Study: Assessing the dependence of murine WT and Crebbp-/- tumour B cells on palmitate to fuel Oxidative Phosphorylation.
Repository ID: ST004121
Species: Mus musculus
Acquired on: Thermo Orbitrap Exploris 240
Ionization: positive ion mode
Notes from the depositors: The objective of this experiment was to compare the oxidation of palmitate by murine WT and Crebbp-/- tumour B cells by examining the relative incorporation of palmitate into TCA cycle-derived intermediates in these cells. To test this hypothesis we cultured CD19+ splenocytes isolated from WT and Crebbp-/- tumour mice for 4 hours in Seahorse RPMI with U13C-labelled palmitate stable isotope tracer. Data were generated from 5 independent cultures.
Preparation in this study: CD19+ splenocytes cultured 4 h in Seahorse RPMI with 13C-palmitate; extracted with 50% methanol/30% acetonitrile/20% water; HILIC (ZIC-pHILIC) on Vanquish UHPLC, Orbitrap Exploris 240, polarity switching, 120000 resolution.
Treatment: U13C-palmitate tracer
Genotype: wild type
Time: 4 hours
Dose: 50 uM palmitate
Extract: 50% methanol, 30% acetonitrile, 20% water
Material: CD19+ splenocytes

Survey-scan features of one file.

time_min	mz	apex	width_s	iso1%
0.16	212.095	2.5e7	9	-
0.21	202.078	1.3e6	6	-
0.37	161.107	2.4e6	25	-
0.42	171.113	3.5e6	13	-
0.50	104.071	2.5e6	18	-
0.55	212.095	2.6e7	19	-
0.58	214.091	1.2e6	34	-
0.66	171.113	3.5e6	8	-
0.66	161.107	2.3e6	9	-
0.71	112.087	1.0e6	42	-
0.76	104.071	2.6e6	19	-
0.79	212.095	2.8e7	22	-
0.81	171.113	3.6e6	14	-
0.92	104.071	2.7e6	13	-
1.05	161.107	2.4e6	32	-
1.13	171.113	4.1e6	12	-
1.13	194.085	1.1e6	12	-
1.16	104.071	3.1e6	11	-
1.17	212.095	4.3e7	18	-
1.17	214.091	1.9e6	33	8
1.17	194.085	1.4e6	6	-
1.22	836.544	4.3e6	8	49
1.22	812.544	2.7e6	9	51
1.22	788.544	2.4e6	10	43
1.22	175.123	1.3e6	59	-
1.22	72.704	1.2e6	4	-
1.25	638.337	2.0e7	12	35
1.25	748.528	5.0e6	16	50
1.25	637.306	3.5e6	11	38
1.25	670.468	1.1e6	12	40
1.26	654.332	3.1e7	11	37
1.26	768.555	4.0e6	17	51
1.26	621.311	3.9e6	12	36
1.26	740.523	2.8e6	16	42
1.26	764.523	2.2e6	15	56
1.26	766.539	2.2e6	16	46
1.28	752.560	1.1e6	17	53
1.30	549.304	2.2e6	12	23
1.30	384.772	1.8e6	14	51
1.30	819.610	1.5e6	15	66
1.30	792.555	1.5e6	16	-
1.30	833.589	1.2e6	13	-
1.30	774.544	1.1e6	14	-
1.31	808.586	1.4e7	15	51
1.31	794.607	1.1e7	16	50
1.31	798.624	9.4e6	16	32
1.31	806.570	8.4e6	16	50
1.31	724.528	3.6e6	16	49
1.31	834.602	3.6e6	16	52
1.31	780.555	3.5e6	15	45
1.31	391.285	2.3e6	14	28
1.31	750.545	1.8e6	16	-
1.31	256.850	1.6e6	10	-
1.31	793.594	1.5e6	15	-
1.31	828.662	9.8e5	12	25
1.33	800.640	1.9e6	16	38
1.33	830.570	1.3e6	14	66
1.34	758.570	4.2e7	15	48
1.34	782.570	4.1e7	15	47
1.34	810.602	1.7e7	16	50
1.34	732.554	1.7e7	16	45
1.34	786.602	1.3e7	17	53
1.34	746.607	6.1e6	17	48
1.34	548.301	6.0e6	15	-
1.34	774.624	5.0e6	14	26
1.34	768.590	4.8e6	16	50
1.34	756.555	3.9e6	15	48
1.34	706.539	3.7e6	15	39
1.34	531.274	3.3e6	15	35
1.34	818.607	2.8e6	15	-
1.34	764.662	2.3e6	16	23
1.34	84.286	2.1e6	15	-
1.34	86.952	2.0e6	15	-
1.34	832.586	2.0e6	16	-
1.34	822.622	1.7e6	11	33
1.34	766.678	1.7e6	17	17
1.34	770.607	1.6e6	16	56
1.34	836.617	1.6e6	16	49
1.34	450.379	1.1e6	15	29
1.34	744.556	1.1e6	17	45
1.36	714.606	2.4e7	18	-
1.36	760.586	1.8e7	17	48
1.36	742.637	7.3e6	19	45
1.36	776.640	5.6e6	17	32
1.36	744.591	3.2e6	16	49
1.36	792.591	3.0e6	15	-
1.36	202.078	2.5e6	392	-
1.36	730.539	2.4e6	15	43
1.36	718.576	2.0e6	16	47
1.36	390.322	1.9e6	13	-
1.36	741.640	1.8e6	19	-
1.36	824.639	1.8e6	16	30
1.36	355.284	1.4e6	13	25
1.36	79.401	1.2e6	18	-
1.37	704.579	1.7e6	16	-
1.39	422.348	1.9e6	15	28
1.39	788.608	1.6e6	16	22
1.39	826.656	1.2e6	16	-
1.40	432.238	8.0e7	13	28
1.40	415.212	7.6e7	14	25
1.40	687.578	9.7e6	17	-
1.40	281.138	2.6e6	13	-
1.40	119.085	1.5e6	14	10
1.40	279.159	1.2e6	17	-
1.40	798.533	1.2e6	12	-
1.40	460.270	1.0e6	17	-
1.42	171.113	3.3e6	5	-
1.45	686.574	2.4e7	17	-
1.45	715.609	1.1e7	17	26
1.45	685.578	6.2e6	17	-
1.45	713.609	6.0e6	17	-
1.45	703.575	3.9e6	16	-
1.45	688.581	2.4e6	17	-
1.45	770.502	2.0e6	15	43
1.45	76.286	1.2e6	14	-
1.45	331.284	1.1e6	22	24
1.46	207.159	1.0e6	7	-
1.48	524.371	4.1e7	11	31
1.48	522.356	4.2e6	10	32
1.48	750.624	1.1e6	17	-
1.49	400.342	5.4e6	10	23
1.49	510.356	3.3e6	10	25
1.49	482.324	1.4e6	10	25
1.49	416.396	1.3e6	10	-
1.49	163.133	1.2e6	7	-
1.53	496.340	5.6e7	9	26
1.53	179.128	1.3e6	5	-
1.54	372.311	1.8e6	7	24
1.54	482.361	1.3e6	8	33
1.57	114.091	5.3e6	3	-
1.57	239.139	2.8e6	5	11
1.57	176.074	1.4e6	3	-
1.57	165.112	1.4e6	4	-
1.59	228.123	1.2e6	5	-
1.60	104.071	8.2e6	4	-
1.60	185.097	5.1e6	7	10
1.60	110.065	1.0e6	7	-
1.62	171.113	1.5e7	15	9
1.63	220.118	2.2e6	7	11
1.63	190.107	1.8e6	13	10
1.65	194.118	3.0e6	17	-
1.66	104.071	1.0e7	18	-
1.68	112.087	1.7e6	8	6
1.68	369.352	1.0e6	16	30
1.71	212.095	1.1e8	15	8
1.71	194.085	3.0e6	15	9
1.71	118.086	1.3e6	14	-
1.71	95.061	1.3e6	23	6
1.71	235.080	1.0e6	22	11
1.72	250.051	1.4e6	25	9
1.72	656.253	1.1e6	18	26
1.77	445.165	3.6e6	15	13
1.77	423.183	2.1e6	30	17
1.77	185.097	1.6e6	17	-
1.77	315.159	1.3e6	16	11
1.82	192.138	1.1e6	36	-
1.86	172.097	1.5e6	27	-
1.91	496.340	2.9e6	5	26
1.92	185.128	1.8e6	36	-
1.95	104.071	4.6e6	5	-
2.00	194.085	1.1e6	5	-
2.02	123.055	1.2e6	18	7
2.20	118.086	1.2e6	41	-
2.40	164.143	1.5e6	11	-
2.48	147.092	5.2e6	5	-
2.50	122.097	3.8e6	6	-
2.56	212.095	1.4e7	9	-
2.56	175.123	5.2e6	9	13
2.57	147.092	8.0e6	6	10
2.57	164.143	1.8e6	12	15
2.59	161.107	1.4e7	10	11
2.59	122.097	4.8e6	7	8
2.59	108.081	2.2e6	12	8
2.59	136.112	2.2e6	15	10
2.59	150.128	1.9e6	17	13
2.59	400.244	1.4e6	43	20
2.59	98.071	1.1e6	4	-
2.60	496.340	4.4e7	4	27
2.60	524.371	3.0e7	4	29
2.60	522.356	3.1e6	4	27
2.60	302.305	2.6e6	4	23
2.60	510.356	2.5e6	4	24
2.60	400.342	2.2e6	5	27
2.60	151.097	2.1e6	4	-
2.60	482.324	1.6e6	4	26
2.60	482.361	1.1e6	3	-
2.60	318.359	1.0e6	4	-
2.62	123.055	1.2e7	4	6
2.62	239.139	6.2e6	5	12
2.62	298.097	4.5e6	3	10
2.62	171.113	4.0e6	3	-
2.62	228.123	3.0e6	4	-
2.62	96.045	2.3e6	4	-
2.62	202.180	2.2e6	4	-
2.62	260.186	1.4e6	3	-
2.62	217.155	1.1e6	4	-
2.62	206.139	1.0e6	3	-
2.63	326.378	2.1e6	4	24
2.63	203.139	1.3e6	4	-
2.65	104.071	4.0e6	5	-
